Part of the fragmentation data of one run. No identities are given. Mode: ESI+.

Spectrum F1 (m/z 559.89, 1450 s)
551.1296 0.63
550.3138 0.19
542.4876 1.00
540.9146 0.23
530.4379 0.27
524.2279 0.29
523.2385 0.37
505.3428 0.21
492.3319 0.28
483.3491 0.25
479.3564 0.27
460.5013 0.29
459.2884 0.29
427.2964 0.27
410.4726 0.27
403.3483 0.22
397.3636 0.41
375.2288 0.20

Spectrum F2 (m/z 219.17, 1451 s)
204.0578 0.09
203.0614 0.85
201.0275 0.31
198.0586 0.04
191.1256 0.05
187.2113 0.11
183.1862 0.04
177.9610 0.09
177.0362 0.17
163.1211 1.00
161.0955 0.15
159.1698 0.12
148.9716 0.07
145.0610 0.12
134.9297 0.31
122.9781 0.07
121.1017 0.11
81.1001 0.05

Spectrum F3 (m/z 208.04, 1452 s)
193.2002 0.09
189.9709 0.38
179.0612 0.29
166.8749 0.09
166.1880 0.69
165.2017 0.43
162.8602 0.06
162.2034 0.14
161.0833 0.03
149.0374 1.00
148.1384 0.40
122.0574 0.06
116.9004 0.17
95.1340 0.07
72.9167 0.02
69.0000 0.02

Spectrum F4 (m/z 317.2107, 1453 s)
299.1896 1.00
281.1972 0.13
271.1811 0.14
263.3085 0.09
257.2124 0.12
253.1240 0.07
245.0275 0.07
239.0548 0.06
231.2037 0.06
229.1243 0.09
215.1391 0.08
211.1612 0.07
205.0256 0.10
203.1591 0.12
189.2316 0.10
173.0880 0.12
170.9988 0.07
149.1761 0.06

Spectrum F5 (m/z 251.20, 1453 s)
234.1831 0.05
233.1236 0.46
223.2174 0.07
215.1303 0.09
209.1866 0.13
205.2167 0.15
197.2325 0.06
194.9990 0.27
193.1532 0.07
185.0720 1.00
167.2134 0.06
155.0472 0.05
151.0013 0.05
139.0603 0.44
136.9953 0.23
131.0711 0.07
122.9753 0.06
109.0259 0.05

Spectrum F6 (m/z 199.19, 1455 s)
187.8917 0.11
181.1473 1.00
178.0308 0.13
171.0524 0.20
163.0784 0.29
157.0657 0.34
153.0430 0.30
129.0431 0.12
126.1433 0.18
112.0847 0.11
107.1028 0.16
98.0297 0.15
97.1077 0.22
96.0160 0.12
83.9577 0.12
82.9821 0.19
80.9896 0.14
68.9814 0.10

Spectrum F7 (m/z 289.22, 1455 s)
271.2382 0.25
257.1577 1.00
253.1186 0.06
239.1661 0.64
233.2317 0.06
229.1482 0.18
221.1536 0.07
215.1463 0.21
200.9945 0.10
189.1668 0.06
187.0695 0.09
173.0235 0.56
171.1087 0.15
169.0793 0.06
158.9847 0.11
146.9355 0.07
145.0025 0.10
135.1240 0.08

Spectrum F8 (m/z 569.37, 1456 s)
559.9015 0.19
551.8721 1.00
551.0811 0.89
548.5007 0.16
540.3642 0.21
534.1959 0.39
533.3155 0.28
511.0550 0.44
509.3244 0.43
475.1714 0.22
471.2765 0.16
425.1193 0.32
406.4932 0.24
383.9540 0.37
344.9912 0.15
321.0941 0.29
269.0081 0.29
184.0875 0.40

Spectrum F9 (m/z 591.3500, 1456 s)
573.2357 0.32
555.2803 0.13
528.4736 0.11
520.5302 0.10
513.1328 0.13
511.3341 0.11
446.4263 0.09
419.1012 0.07
407.4915 0.11
347.1803 0.07
334.9854 0.08
323.1849 0.20
321.1567 0.49
293.3161 0.11
281.1728 0.07
208.2538 0.13
207.1470 1.00
195.0844 0.75

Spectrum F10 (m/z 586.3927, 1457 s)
573.6948 0.56
569.5555 0.21
568.2037 0.65
551.2031 0.47
550.3866 1.00
544.7892 0.44
540.8679 0.45
537.4048 0.20
511.0800 0.35
481.3042 0.40
455.0772 0.33
446.2941 0.16
382.3055 0.22
332.2261 0.39
313.3396 0.76
290.0805 0.32
284.9245 0.17
201.1162 0.23

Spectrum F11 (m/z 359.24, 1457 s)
344.3421 0.09
341.3705 1.00
329.3400 0.12
327.0301 0.11
322.9919 0.17
317.9276 0.47
316.7207 0.21
314.1459 0.14
299.3637 0.18
278.8658 0.14
278.1951 0.20
266.9825 0.15
265.2653 0.36
260.1469 0.17
201.9732 0.13
175.0372 0.23
165.0090 0.08
117.9970 0.18

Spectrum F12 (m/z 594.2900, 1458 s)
577.0898 1.00
576.4539 0.65
575.3951 0.46
559.2968 1.00
556.6293 0.31
545.9009 0.32
534.4648 0.22
515.2921 0.44
512.1282 0.45
511.3281 0.44
507.3839 0.46
503.0999 0.22
401.0701 0.28
397.2383 0.38
351.2579 0.45
324.1639 0.57
323.2265 0.46
263.2327 0.26

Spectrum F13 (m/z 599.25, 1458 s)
581.1986 1.00
580.2756 0.09
576.5842 0.04
563.7228 0.07
563.0049 0.17
562.4512 0.10
553.3796 0.11
514.3804 0.04
493.2957 0.03
460.2670 0.08
458.7334 0.04
389.3330 0.03
373.2492 0.62
354.4039 0.03
312.2410 0.03
303.3470 0.04
277.1473 0.03
249.1946 0.03

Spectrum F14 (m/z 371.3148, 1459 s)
353.8765 0.06
353.1568 0.47
352.3442 0.05
339.1727 0.11
335.2336 0.07
329.2191 0.12
328.1618 0.07
312.9631 0.20
299.1819 0.06
298.1286 0.06
259.1424 1.00
240.9225 0.24
237.1941 0.09
220.1834 0.09
199.1092 0.05
147.0192 0.35
128.9515 0.69
110.9254 0.10

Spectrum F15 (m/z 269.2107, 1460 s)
251.0751 1.00
241.0758 0.02
233.1608 0.04
215.2539 0.03
187.0412 0.03
159.0446 0.02
154.9699 0.64
120.9544 0.03
107.0089 0.14
94.9078 0.02

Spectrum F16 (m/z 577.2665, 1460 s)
560.6679 0.12
560.1215 1.00
559.3546 0.80
542.2827 0.15
525.0490 0.06
517.5745 0.09
497.0682 0.08
470.1563 0.11
468.3521 0.09
442.9001 0.07
390.4008 0.08
352.1572 0.41
351.2610 0.66
331.2970 0.07
311.3845 0.07
260.1335 0.16
259.1650 0.34
241.1946 0.06

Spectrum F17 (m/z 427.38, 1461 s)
409.0774 0.37
391.3891 0.10
381.8279 0.06
381.0173 0.06
367.3260 0.08
353.0833 0.06
321.9586 0.09
321.1136 0.08
316.0521 0.06
315.1497 0.09
301.1733 0.08
293.1097 0.09
287.0575 0.36
268.9905 1.00
267.7023 0.12
262.2569 0.05
131.0201 0.05
128.9182 0.28

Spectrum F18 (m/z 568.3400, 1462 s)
550.3091 1.00
549.5682 0.03
539.6483 0.04
537.5753 0.03
534.3540 0.10
532.0198 0.05
527.2548 0.05
514.0628 0.03
511.4225 0.05
485.4653 0.13
463.3060 0.06
460.5322 0.03
434.3256 0.06
426.2321 0.03
404.8568 0.08
232.1400 0.03
229.0953 0.04
184.0267 0.45

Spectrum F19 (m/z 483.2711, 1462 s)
474.5179 0.34
465.1025 1.00
464.0947 0.27
453.2387 0.21
447.2804 0.15
441.3862 0.15
439.2379 0.21
436.4183 0.15
434.0737 0.16
426.2689 0.24
415.0070 0.23
368.1736 0.19
364.8811 0.17
359.0364 0.15
350.1496 0.15
335.0631 0.23
311.3042 0.50
305.9303 0.20

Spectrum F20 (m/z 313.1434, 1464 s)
298.0960 0.10
295.2271 0.39
285.1469 0.06
271.0896 0.04
269.2100 0.05
263.1735 0.04
256.1288 0.06
252.9170 0.05
243.2904 0.12
238.9751 0.17
238.2552 0.04
223.1044 0.10
204.8033 1.00
193.0176 0.07
191.2470 0.05
148.9800 0.39
120.9152 0.05
90.9874 0.21

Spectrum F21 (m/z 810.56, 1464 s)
810.5655 1.00
793.2914 0.70
792.3513 0.39
774.7371 0.17
772.5565 0.03
750.5206 0.10
747.2106 0.19
742.5893 0.06
698.6495 0.10
670.6678 0.13
667.4441 0.05
647.0389 0.11
612.9795 0.12
584.5584 0.39
568.3616 0.09
552.4178 0.05
540.8846 0.13
494.4888 0.13

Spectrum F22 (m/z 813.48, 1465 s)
795.9453 0.05
795.3013 1.00
771.5305 0.05
768.1705 0.25
766.9582 0.10
759.2174 0.05
745.0311 0.07
741.6458 0.12
693.3334 0.02
661.0425 0.13
587.6982 0.13
543.2719 0.06
461.3704 0.44
319.0416 0.06

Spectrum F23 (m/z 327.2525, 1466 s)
310.1276 0.08
309.1533 1.00
291.2244 0.15
271.1798 0.06
267.9004 0.07
250.9590 0.10
237.2074 0.30
235.1224 0.80
233.0349 0.24
228.1033 0.13
219.1234 0.11
217.0433 0.58
215.9249 0.07
215.1068 0.35
213.2249 0.10
174.8017 0.07
153.1577 0.06
151.0523 0.09

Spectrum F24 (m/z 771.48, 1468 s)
753.9357 0.10
753.1223 0.31
735.6993 0.15
725.0684 0.10
697.2827 0.12
691.3544 0.31
685.3896 1.00
661.3970 0.11
657.8163 0.16
648.8687 0.08
644.2856 0.11
641.4010 0.08
596.1414 0.14
568.0039 0.11
439.3658 0.08
435.1138 0.13
433.4442 0.21
270.9534 0.08

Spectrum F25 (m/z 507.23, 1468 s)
489.2392 1.00
475.2227 0.16
462.2188 0.19
449.3520 0.12
435.4091 0.13
424.2747 0.16
387.8103 0.15
387.0420 0.37
383.2548 0.11
345.3879 0.21
321.2075 0.29
314.2433 0.19
311.2962 0.20
284.1356 0.22
269.2065 0.10
253.0092 0.18
242.8196 0.10
235.1789 0.11

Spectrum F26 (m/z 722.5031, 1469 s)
705.3066 1.00
704.3808 0.16
662.5378 0.10
661.1660 0.08
617.2140 0.09
597.4111 0.12
579.0551 0.09
568.9186 0.04
546.9904 0.04
521.3588 0.03
467.0660 0.05
465.0917 0.03
452.4123 0.05
443.5009 0.04
440.9500 0.05
358.0903 0.06
299.0278 0.07
225.2515 0.03

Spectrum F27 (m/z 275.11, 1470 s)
260.0704 0.68
259.2657 0.08
257.1154 0.86
247.1456 0.47
242.0159 0.08
239.1501 0.13
233.0667 0.08
229.1129 1.00
219.0925 0.28
215.1515 0.24
201.0923 0.14
197.0791 0.35
191.0907 0.37
185.0995 0.09
173.0570 0.12
168.9658 0.36
156.9385 0.08
104.9301 0.36

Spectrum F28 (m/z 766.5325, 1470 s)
749.4704 0.31
748.9467 1.00
748.0889 0.75
738.1384 0.35
734.6141 0.15
722.6705 0.12
706.7968 0.09
703.8727 0.11
661.0115 0.10
623.3673 0.09
607.9733 0.14
599.0760 0.29
581.3979 0.15
575.9594 0.30
407.2075 0.21
397.3742 0.10
323.0827 0.12
305.1635 0.27

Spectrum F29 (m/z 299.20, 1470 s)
282.0615 0.27
281.1368 1.00
280.2379 0.16
266.8918 0.08
263.1196 0.23
257.0316 0.11
253.1815 0.48
245.0953 0.06
239.2307 0.30
237.2624 0.06
210.8679 0.10
197.1123 0.06
185.0139 0.10
171.0843 0.08
164.8067 0.06
157.1451 0.06
119.0495 0.08
106.9329 0.06

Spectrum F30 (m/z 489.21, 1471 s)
474.3770 0.03
471.7336 0.05
471.1352 0.11
456.2982 0.03
443.9348 0.06
431.0854 0.03
429.1580 0.06
418.1594 0.05
417.1821 0.09
395.1413 1.00
359.0249 0.06
355.3452 0.03
303.1407 0.03
300.1014 0.03
225.0933 0.95
168.8755 0.04
154.9728 0.14
150.9942 0.04

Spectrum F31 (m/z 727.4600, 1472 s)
727.4638 1.00
709.3399 0.04
691.2676 0.06
669.6797 0.05
667.2778 0.04
666.6662 0.04
655.3727 0.04
641.2713 0.36
607.4893 0.05
550.1611 0.03
537.5888 0.05
528.3488 0.03
520.2006 0.03
435.2633 0.02
375.3582 0.05
345.1353 0.03
342.2360 0.03
332.0728 0.02

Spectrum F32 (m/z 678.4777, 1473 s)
661.2073 1.00
660.1957 0.08
643.3011 0.08
633.0602 0.07
621.2585 0.05
618.5200 0.05
564.1730 0.06
563.5051 0.05
548.4775 0.05
543.4606 0.05
512.2375 0.08
485.1695 0.05
466.8334 0.07
441.2381 0.08
425.4059 0.07
423.1945 0.06
338.3939 0.06
291.3177 0.06

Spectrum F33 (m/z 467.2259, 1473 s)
449.2022 0.33
448.3113 0.12
439.4131 0.18
431.2855 0.14
423.3220 0.08
409.1442 0.10
407.0482 0.25
406.4217 0.13
395.2080 1.00
385.3847 0.08
384.2133 0.08
373.0413 0.08
356.1904 0.09
331.3048 0.22
318.7944 0.08
300.1529 0.17
254.1482 0.08
225.1354 0.31

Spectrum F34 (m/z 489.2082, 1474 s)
472.3525 0.04
471.2732 0.04
459.1597 0.04
445.1990 0.04
444.2018 0.04
431.7426 0.04
418.1076 0.09
417.0840 0.04
404.6788 0.04
397.2919 0.05
396.1882 0.33
395.2103 0.45
326.1006 0.04
319.3175 0.03
227.1819 0.05
226.0761 0.37
224.9399 1.00
154.9482 0.04

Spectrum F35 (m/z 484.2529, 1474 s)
467.9196 0.61
467.1653 0.20
466.1603 0.04
438.7104 0.02
425.3733 0.03
412.7887 0.03
396.1648 1.00
395.1397 0.21
307.2520 0.03
301.1567 0.02
226.1421 0.03
225.2586 0.10

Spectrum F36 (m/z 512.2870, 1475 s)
495.5470 0.18
494.9211 0.53
494.1303 0.39
484.9896 0.14
468.4582 0.13
467.1653 0.30
412.0846 0.11
408.2865 0.12
406.2877 0.11
397.1600 0.12
395.2573 1.00
344.2598 0.16
331.0609 0.16
319.1497 0.10
293.1415 0.42
287.9969 0.21
232.9945 0.26
223.1708 0.19

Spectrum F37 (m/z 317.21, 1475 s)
299.1267 1.00
289.2466 0.07
281.2197 0.19
263.0446 0.10
253.3073 0.06
244.9131 0.06
243.1241 0.05
241.1017 0.05
239.2524 0.06
235.2896 0.06
229.1762 0.05
215.1986 0.11
211.0969 0.03
205.0965 0.04
200.9517 0.04
197.1293 0.04
187.1531 0.05
151.1893 0.04

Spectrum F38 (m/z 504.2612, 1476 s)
495.4385 0.17
489.4505 0.12
487.3387 0.25
486.3437 1.00
468.3807 0.27
459.0662 0.81
451.1505 0.10
441.2879 0.08
431.3672 0.12
408.2855 0.11
405.7228 0.21
403.4607 0.08
344.1183 0.10
330.8394 0.11
326.8780 0.08
319.0062 0.42
317.7871 0.14
189.2037 0.09

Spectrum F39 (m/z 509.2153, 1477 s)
491.4904 1.00
473.1887 0.38
472.2587 0.45
471.2773 0.85
452.3428 0.80
451.4022 0.41
428.4024 0.61
427.1774 0.98
426.2796 0.46
419.2795 0.46
392.9554 0.44
391.8667 0.37
348.1687 0.39
323.9918 0.49
313.2461 0.66
286.0788 0.58
228.1979 0.34
225.0597 0.34

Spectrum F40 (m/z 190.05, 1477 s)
173.2229 0.10
172.1579 0.06
161.9071 0.04
148.8991 1.00
145.0358 0.06
133.0369 0.03
108.0453 0.04

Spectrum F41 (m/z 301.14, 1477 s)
283.1691 1.00
282.0677 0.35
271.3138 0.13
265.1801 0.31
255.2543 0.71
244.9421 0.60
227.0103 0.11
217.1464 0.25
213.0212 0.17
205.1181 0.17
203.1133 0.14
201.2374 0.15
197.2298 0.14
187.2086 0.18
185.2216 0.11
174.8966 0.10
165.9031 0.52
158.9566 0.12

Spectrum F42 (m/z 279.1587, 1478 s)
263.2029 0.06
224.1600 0.02
205.8870 1.00
204.7932 0.35
201.9887 0.07
201.0162 0.03
149.9447 0.26
148.9891 0.29

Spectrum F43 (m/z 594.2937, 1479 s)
584.6417 0.23
577.1039 0.71
576.4928 0.33
575.4762 0.13
559.2186 1.00
548.9041 0.15
534.3341 0.16
526.7176 0.10
512.5129 0.17
509.3495 0.72
468.1083 0.17
460.1800 0.09
449.3251 0.10
433.3798 0.09
351.1619 0.30
331.3077 0.13
259.3176 0.24
241.0986 0.19

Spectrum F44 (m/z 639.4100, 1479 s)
639.4059 1.00
621.1558 0.06
589.5512 0.02
580.4703 0.03
579.4455 0.30
578.4069 0.04
553.2660 0.60
521.7166 0.03
519.3284 0.10
513.2931 0.10
391.1973 0.08
377.3565 0.05
375.4320 0.03
363.3543 0.02
303.2056 0.02
287.1290 0.03
271.1283 0.06
257.2112 0.03

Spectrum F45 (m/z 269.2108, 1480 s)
251.0480 1.00
250.2632 0.02
241.0586 0.28
237.1503 0.07
232.9949 0.03
227.1335 0.05
223.2070 0.07
154.9592 0.42
149.1303 0.02
123.0213 0.02
106.9749 0.20

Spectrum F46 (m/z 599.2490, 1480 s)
589.3998 0.03
581.1812 1.00
580.4117 0.03
570.0788 0.08
564.3547 0.02
563.0845 0.15
553.9593 0.05
531.2985 0.04
493.2110 0.03
471.4426 0.04
465.3112 0.02
458.7562 0.03
373.2392 0.61
341.1805 0.07
337.1507 0.03
298.9929 0.03
251.9815 0.05
235.1507 0.04

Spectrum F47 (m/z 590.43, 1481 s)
573.1608 1.00
572.1571 0.02
571.5690 0.05
531.1991 0.03
529.3575 0.02
490.1505 0.02
447.0638 0.02
361.0887 0.02
344.2898 0.03
317.0154 0.02
291.2480 0.10
245.1086 0.02

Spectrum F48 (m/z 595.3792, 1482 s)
578.3168 0.26
576.7915 0.16
560.1991 0.31
551.3327 0.17
537.5502 0.13
535.2582 0.10
513.2584 0.17
512.6043 0.13
510.1796 0.19
509.3357 0.96
482.1625 0.09
469.4079 1.00
465.2677 0.14
458.9088 0.11
359.7019 0.14
331.0072 0.52
259.1174 0.11
243.2488 0.11

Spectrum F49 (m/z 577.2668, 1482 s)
560.2372 0.97
559.3002 1.00
548.8017 0.07
542.5140 0.10
511.2953 0.04
494.5676 0.05
423.1483 0.05
393.6501 0.06
373.0998 0.06
352.0925 0.19
351.3568 0.26
331.1756 0.06
282.9491 0.05
260.2291 0.07
259.1384 0.28
247.8287 0.07
242.0775 0.10
241.2332 0.17

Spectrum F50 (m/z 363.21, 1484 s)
348.0463 0.07
345.2112 0.27
321.1221 0.20
313.2407 0.11
304.2735 0.05
303.3348 0.08
293.1801 1.00
289.1488 0.05
280.0814 0.07
274.9576 0.15
260.9355 0.07
258.1129 0.07
256.9504 0.10
251.1579 0.05
239.0712 0.33
234.2780 0.07
221.0891 0.36
164.9001 0.06

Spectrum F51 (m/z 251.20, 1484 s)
251.2036 0.60
236.2680 0.09
233.0807 0.64
223.1398 0.11
215.1874 0.40
209.2684 0.10
194.9603 0.13
191.1946 0.10
186.9461 0.08
185.0406 1.00
181.1813 0.10
177.0832 0.10
171.2225 0.12
149.0430 0.08
135.1153 0.10
133.1316 0.15
121.0938 0.10
109.0584 0.07

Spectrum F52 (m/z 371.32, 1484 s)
355.2120 0.09
353.2457 0.41
343.9726 0.08
339.2619 0.09
331.3391 0.08
330.3268 0.06
325.2429 0.07
313.1498 0.43
282.1038 0.07
259.0786 1.00
240.8384 0.30
228.1365 0.11
227.1393 0.07
220.2016 0.12
207.1100 0.08
147.0513 0.67
128.9512 0.75
110.9650 0.10

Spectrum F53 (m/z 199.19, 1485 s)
180.9944 1.00
171.0077 0.90
163.1422 0.15
157.1783 0.48
143.0842 0.26
136.1758 0.18
122.0274 0.22
120.9854 0.15
114.9254 0.15
108.0488 0.15
97.0495 0.24
95.9960 0.17
94.0056 0.19
93.0724 0.14
83.9930 0.21
82.9833 0.24
71.9316 0.15
68.9602 0.20

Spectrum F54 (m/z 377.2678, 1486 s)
359.2169 0.50
317.1076 0.07
303.1428 0.17
285.2372 1.00
267.1826 0.59
265.2481 0.06
257.2061 0.06
243.1892 0.17
237.2191 0.03
225.1271 0.04
211.1359 0.05
203.0152 0.04
201.0968 0.21
196.8986 0.04
187.1748 0.07
173.1576 0.06
159.0712 0.04
144.8822 0.04

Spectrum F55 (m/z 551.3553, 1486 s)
551.3507 1.00
533.2164 0.08
518.4059 0.04
507.2442 0.05
496.9498 0.03
491.3569 0.25
487.0182 0.04
466.4464 0.08
465.2978 0.22
445.0460 0.03
425.2865 0.27
376.6768 0.05
341.0938 0.04
287.1714 0.06
271.1347 0.04
215.1548 0.04
199.0980 0.04
171.1436 0.04

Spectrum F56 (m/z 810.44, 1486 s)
792.3375 1.00
774.2117 0.34
752.2988 0.21
749.6199 0.63
690.3618 0.37
646.3233 0.76
624.4544 0.57
613.3334 0.08
584.2033 0.33
509.4319 0.58
457.1973 0.42
373.3549 0.68
363.1192 0.44

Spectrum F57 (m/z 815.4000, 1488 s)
797.1646 1.00
757.7914 0.21
751.3605 0.37
714.7154 0.24
695.3586 0.21
657.4435 0.34
523.1246 0.23
475.0572 0.97
429.1667 0.07
403.4467 0.27
379.2789 0.30

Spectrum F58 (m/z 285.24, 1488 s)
267.1612 0.97
241.1119 0.09
239.1535 0.08
229.2040 1.00
225.1139 0.10
211.0474 0.47
201.2179 0.16
175.0671 0.07
173.2074 0.08
171.0856 0.06
136.9729 0.34
123.0653 0.52
110.9543 0.20
108.9782 0.63
96.8981 0.19
94.9881 0.64
85.0911 0.06
81.0035 0.06

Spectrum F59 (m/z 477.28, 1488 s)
459.8221 0.03
459.1686 0.04
458.4050 0.04
431.1855 0.02
419.3203 0.07
401.1567 0.03
395.0900 0.03
394.2246 0.03
347.2673 0.02
333.3684 0.04
309.2037 0.03
300.1735 0.03
293.2409 0.23
292.0699 0.02
291.1924 0.21
208.0446 0.09
207.0207 1.00

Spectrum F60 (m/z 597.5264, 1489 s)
579.4171 0.24
578.9041 0.21
568.3105 0.10
567.6616 0.07
561.1414 0.21
553.2117 0.08
550.8975 0.07
541.0797 0.79
536.5116 0.10
535.3165 0.11
533.1469 0.07
523.4617 1.00
520.1896 0.07
514.3317 0.15
492.3148 0.08
369.4534 0.38
351.2816 0.11
311.3172 0.20

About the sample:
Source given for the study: sea water
Mass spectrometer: TSQ Vantage (Thermo Scientific)
Setting: coastal bay, surface water
Material: surface seawater
Method: reverse phase LC, TSQ Vantage SRM, ESI
Study: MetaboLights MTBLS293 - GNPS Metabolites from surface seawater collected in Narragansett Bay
